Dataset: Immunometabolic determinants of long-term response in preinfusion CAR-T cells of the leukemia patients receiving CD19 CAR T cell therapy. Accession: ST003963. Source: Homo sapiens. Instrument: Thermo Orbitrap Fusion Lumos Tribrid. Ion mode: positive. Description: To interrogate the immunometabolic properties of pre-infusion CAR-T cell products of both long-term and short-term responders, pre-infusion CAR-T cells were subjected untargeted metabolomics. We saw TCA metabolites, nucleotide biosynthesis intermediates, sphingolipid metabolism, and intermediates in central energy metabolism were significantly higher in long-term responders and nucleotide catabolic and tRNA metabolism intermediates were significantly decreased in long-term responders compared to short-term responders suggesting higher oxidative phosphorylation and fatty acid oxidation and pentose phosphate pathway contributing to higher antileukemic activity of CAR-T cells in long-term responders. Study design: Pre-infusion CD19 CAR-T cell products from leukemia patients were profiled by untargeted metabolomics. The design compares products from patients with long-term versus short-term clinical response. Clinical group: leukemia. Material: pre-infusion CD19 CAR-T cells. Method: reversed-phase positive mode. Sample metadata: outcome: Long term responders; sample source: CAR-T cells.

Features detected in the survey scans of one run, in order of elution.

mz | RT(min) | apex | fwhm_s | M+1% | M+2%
429.0888 | 9.71 | 5.8e5 | 3 | 24 | -
149.0450 | 9.71 | 5.5e5 | 3 | - | -
167.0554 | 9.71 | 4.0e5 | 2 | - | -
225.0607 | 9.71 | 3.9e5 | 2 | - | -
776.5785 | 9.71 | 3.8e5 | 2 | - | -
224.0632 | 9.71 | 3.0e5 | 3 | - | -
485.1130 | 9.71 | 3.0e5 | 2 | - | -
141.1022 | 9.71 | 2.6e5 | 2 | - | -
157.1335 | 9.71 | 2.0e5 | 14 | - | -
201.0697 | 9.71 | 1.9e5 | 5 | - | -
549.4161 | 9.71 | 1.8e5 | 4 | 56 | -
242.2480 | 9.72 | 4.1e5 | 4 | - | -
319.2997 | 9.74 | 2.6e5 | 4 | - | -
336.3263 | 9.75 | 1.5e6 | 4 | 27 | -
178.2857 | 9.75 | 8.3e5 | 3 | - | -
137.0820 | 9.75 | 7.3e5 | 3 | - | -
376.3187 | 9.75 | 5.0e5 | 3 | - | -
182.9853 | 9.76 | 4.8e5 | 33 | - | -
141.9585 | 9.77 | 4.7e5 | 29 | - | -
674.4629 | 9.78 | 2.6e5 | 2 | - | -
125.0840 | 9.78 | 2.6e5 | 28 | - | -
123.0792 | 9.78 | 9.1e5 | 8 | - | -
531.2744 | 9.79 | 1.3e6 | 4 | 37 | -
548.3013 | 9.80 | 3.8e5 | 4 | 37 | -
695.3586 | 9.81 | 1.4e6 | 4 | 39 | -
972.4810 | 9.81 | 1.3e6 | 3 | 104 | -
1291.1303 | 9.81 | 9.6e5 | 2 | 182 | -
680.3477 | 9.81 | 9.5e5 | 3 | 40 | -
682.3632 | 9.81 | 8.1e5 | 3 | 38 | -
767.3797 | 9.81 | 5.1e5 | 3 | 42 | -
1273.6026 | 9.81 | 3.7e5 | 2 | - | -
702.5360 | 9.81 | 2.2e5 | 5 | - | -
975.4601 | 9.81 | 2.0e5 | 2 | - | -
178.2859 | 9.82 | 8.1e5 | 7 | - | -
269.0995 | 9.82 | 5.6e5 | 8 | - | -
124.0920 | 9.83 | 2.1e5 | 11 | - | -
335.2946 | 9.85 | 6.4e5 | 4 | - | -
374.3030 | 9.85 | 6.2e5 | 3 | 23 | -
658.5104 | 9.85 | 3.9e5 | 5 | 35 | -
136.0868 | 9.86 | 1.4e6 | 3 | - | -
614.4841 | 9.86 | 6.1e5 | 5 | - | -
550.6288 | 9.86 | 5.5e5 | 9 | 36 | -
427.3031 | 9.86 | 3.0e5 | 3 | - | -
284.2405 | 9.86 | 2.8e5 | 2 | - | -
124.0523 | 9.87 | 4.6e5 | 11 | - | -
123.0805 | 9.87 | 2.7e5 | 5 | - | -
570.4578 | 9.88 | 7.5e5 | 6 | 30 | -
178.2826 | 9.88 | 5.7e5 | 5 | - | -
670.4681 | 9.88 | 4.2e5 | 5 | 31 | -
139.0741 | 9.88 | 3.8e5 | 5 | - | -
653.4415 | 9.88 | 3.5e5 | 5 | 47 | -
615.4884 | 9.88 | 2.4e5 | 4 | - | -
202.0886 | 9.88 | 2.3e5 | 4 | - | -
578.4371 | 9.90 | 3.1e5 | 4 | 40 | -
526.4317 | 9.91 | 1.0e6 | 7 | 28 | -
482.4053 | 9.94 | 1.5e6 | 6 | 30 | -
394.3527 | 9.94 | 1.3e6 | 5 | 20 | -
464.3584 | 9.94 | 6.0e5 | 3 | 16 | -
720.3020 | 9.94 | 4.2e5 | 3 | - | -
377.3262 | 9.94 | 3.7e5 | 6 | - | -
239.1491 | 9.94 | 2.3e5 | 5 | - | -
135.0790 | 9.95 | 3.4e5 | 5 | - | -
125.0902 | 9.96 | 1.6e6 | 6 | - | -
155.1291 | 9.97 | 8.8e5 | 3 | - | -
114.1025 | 9.97 | 7.9e5 | 2 | - | -
178.2863 | 9.97 | 5.0e5 | 3 | - | -
125.1072 | 9.97 | 4.4e5 | 6 | - | -
212.2373 | 9.97 | 1.9e5 | 3 | - | -
113.0708 | 9.98 | 1.6e6 | 5 | - | -
128.0817 | 9.98 | 1.4e6 | 2 | - | -
170.0923 | 9.98 | 1.2e6 | 2 | - | -
167.1290 | 9.98 | 1.1e6 | 6 | - | -
399.3081 | 9.98 | 1.0e6 | 2 | - | -
443.3347 | 9.98 | 9.8e5 | 3 | - | -
154.0975 | 9.98 | 9.5e5 | 3 | - | -
206.1399 | 9.98 | 8.3e5 | 4 | - | -
139.0977 | 9.98 | 8.2e5 | 3 | - | -
231.1354 | 9.98 | 8.0e5 | 2 | - | -
179.1292 | 9.98 | 8.0e5 | 5 | - | -
180.1244 | 9.98 | 7.6e5 | 3 | - | -
313.2739 | 9.98 | 7.1e5 | 3 | - | -
355.2822 | 9.98 | 7.1e5 | 2 | - | -
181.1085 | 9.98 | 7.0e5 | 10 | - | -
195.0876 | 9.98 | 7.0e5 | 2 | - | -
156.0767 | 9.98 | 7.0e5 | 3 | - | -
194.1401 | 9.98 | 6.5e5 | 5 | - | -
203.1039 | 9.98 | 6.4e5 | 2 | - | -
219.1353 | 9.98 | 5.6e5 | 3 | - | -
193.1084 | 9.98 | 5.5e5 | 3 | - | -
439.3824 | 9.98 | 5.5e5 | 5 | - | -
195.1231 | 9.98 | 5.5e5 | 8 | - | -
218.1400 | 9.98 | 5.5e5 | 4 | - | -
142.0974 | 9.98 | 5.4e5 | 14 | - | -
422.3479 | 9.98 | 5.3e5 | 3 | - | -
284.2404 | 9.98 | 4.9e5 | 2 | - | -
208.1192 | 9.98 | 4.9e5 | 3 | - | -
123.0665 | 9.98 | 4.8e5 | 4 | - | -
168.1130 | 9.98 | 4.8e5 | 3 | - | -
350.3266 | 9.98 | 4.7e5 | 7 | 30 | -
206.1035 | 9.98 | 4.7e5 | 3 | - | -
233.1512 | 9.98 | 4.7e5 | 2 | - | -
184.1082 | 9.98 | 4.6e5 | 3 | - | -
166.1087 | 9.98 | 4.5e5 | 3 | - | -
258.1462 | 9.98 | 4.2e5 | 3 | - | -
242.2480 | 9.98 | 4.1e5 | 4 | - | -
183.1241 | 9.98 | 4.0e5 | 5 | - | -
169.1447 | 9.98 | 3.9e5 | 5 | - | -
183.0878 | 9.98 | 3.9e5 | 12 | - | -
220.1193 | 9.98 | 3.8e5 | 13 | - | -
131.0814 | 9.98 | 3.7e5 | 4 | - | -
155.0927 | 9.98 | 3.4e5 | 3 | - | -
156.1131 | 9.98 | 3.3e5 | 4 | - | -
203.2198 | 9.98 | 3.3e5 | 82 | - | -
220.1556 | 9.98 | 3.2e5 | 3 | - | -
158.0924 | 9.98 | 2.8e5 | 4 | - | -
205.1196 | 9.98 | 2.7e5 | 4 | - | -
207.1240 | 9.98 | 2.6e5 | 6 | - | -
405.3212 | 9.98 | 2.4e5 | 3 | - | -
166.1167 | 9.98 | 2.4e5 | 3 | - | -
236.1143 | 9.98 | 2.4e5 | 3 | - | -
167.1178 | 9.98 | 2.3e5 | 26 | - | -
234.1351 | 9.98 | 2.2e5 | 4 | - | -
284.1619 | 9.98 | 2.1e5 | 5 | - | -
205.1083 | 9.98 | 2.1e5 | 6 | - | -
127.1059 | 9.98 | 2.1e5 | 11 | - | -
260.1618 | 9.98 | 2.1e5 | 4 | - | -
439.3239 | 9.98 | 2.1e5 | 23 | - | -
204.0879 | 9.98 | 2.0e5 | 4 | - | -
326.3056 | 9.98 | 1.9e5 | 3 | - | -
180.1133 | 9.98 | 1.9e5 | 14 | - | -
137.0820 | 10.01 | 1.1e6 | 3 | - | -
200.0931 | 10.01 | 6.3e5 | 2 | - | -
160.0743 | 10.01 | 2.0e5 | 22 | - | -
683.3472 | 10.02 | 3.4e5 | 3 | - | -
475.2975 | 10.02 | 2.1e5 | 27 | - | -
850.2509 | 10.03 | 1.6e6 | 7 | - | -
851.2518 | 10.03 | 1.5e6 | 7 | 81 | 48
130.1589 | 10.03 | 1.3e6 | 112 | 8 | -
776.5801 | 10.03 | 9.4e5 | 3 | - | -
178.2834 | 10.03 | 8.2e5 | 4 | - | -
139.0865 | 10.03 | 6.8e5 | 85 | - | -
118.0862 | 10.03 | 5.5e5 | 43 | - | -
704.2124 | 10.03 | 5.3e5 | 12 | - | -
132.1382 | 10.03 | 5.0e5 | 30 | - | -
124.0523 | 10.03 | 4.6e5 | 10 | - | -
884.1782 | 10.03 | 4.3e5 | 5 | - | -
774.5639 | 10.03 | 4.0e5 | 2 | - | -
381.3365 | 10.03 | 3.7e5 | 4 | - | -
520.5091 | 10.03 | 3.0e5 | 8 | - | -
512.4682 | 10.03 | 2.8e5 | 4 | - | -
890.7803 | 10.03 | 2.3e5 | 9 | - | -
827.7282 | 10.03 | 2.1e5 | 4 | - | -
503.1079 | 10.03 | 2.0e5 | 39 | - | -
975.8195 | 10.03 | 2.0e5 | 10 | - | -
239.1827 | 10.03 | 2.0e5 | 8 | - | -
747.5724 | 10.03 | 1.9e5 | 6 | - | -
353.3246 | 10.03 | 1.9e5 | 7 | - | -
1038.7704 | 10.03 | 1.9e5 | 18 | - | -
999.2894 | 10.03 | 1.8e5 | 16 | - | -
169.1083 | 10.05 | 1.3e6 | 2 | - | -
178.1340 | 10.05 | 1.9e5 | 48 | - | -
212.2373 | 10.05 | 1.8e5 | 8 | - | -
433.3507 | 10.06 | 5.0e5 | 6 | - | -
607.4579 | 10.10 | 2.5e5 | 5 | - | -
354.3368 | 10.15 | 3.6e5 | 5 | - | -
459.3026 | 10.15 | 2.0e5 | 3 | - | -
907.7758 | 10.15 | 1.8e5 | 13 | - | -
137.0821 | 10.16 | 1.5e6 | 8 | - | -
235.1308 | 10.16 | 2.2e5 | 10 | - | -
247.1304 | 10.16 | 2.1e5 | 11 | - | -
244.1307 | 10.16 | 2.1e5 | 30 | - | -
158.0712 | 10.16 | 2.0e5 | 10 | - | -
123.0804 | 10.17 | 5.0e5 | 8 | - | -
884.6811 | 10.17 | 2.3e5 | 4 | - | -
385.3468 | 10.17 | 2.3e5 | 5 | - | -
120.0111 | 10.17 | 1.9e5 | 3 | - | -
284.2405 | 10.19 | 4.3e5 | 4 | - | -
124.0522 | 10.19 | 4.2e5 | 3 | - | -
302.2511 | 10.19 | 2.9e5 | 9 | - | -
256.2636 | 10.20 | 1.2e6 | 5 | 16 | -
584.4736 | 10.20 | 3.7e5 | 5 | - | -
628.4998 | 10.20 | 2.5e5 | 5 | - | -
137.0820 | 10.21 | 1.6e6 | 3 | - | -
128.0818 | 10.21 | 1.1e6 | 4 | - | -
170.0923 | 10.21 | 6.6e5 | 7 | - | -
156.0767 | 10.21 | 5.0e5 | 7 | - | -
195.0877 | 10.21 | 4.8e5 | 4 | - | -
158.0924 | 10.21 | 2.4e5 | 4 | - | -
144.0768 | 10.21 | 2.4e5 | 3 | - | -
155.0928 | 10.21 | 2.0e5 | 6 | - | -
233.1147 | 10.21 | 1.9e5 | 7 | - | -
169.1083 | 10.22 | 1.0e6 | 3 | - | -
540.4473 | 10.22 | 6.3e5 | 7 | - | -
114.1025 | 10.22 | 5.7e5 | 3 | - | -
194.1401 | 10.22 | 4.0e5 | 7 | - | -
194.1037 | 10.22 | 2.7e5 | 4 | - | -
166.1087 | 10.22 | 2.6e5 | 10 | - | -
222.1350 | 10.22 | 1.8e5 | 16 | - | -
155.1291 | 10.23 | 5.9e5 | 4 | - | -
248.0590 | 10.23 | 4.3e5 | 5 | - | -
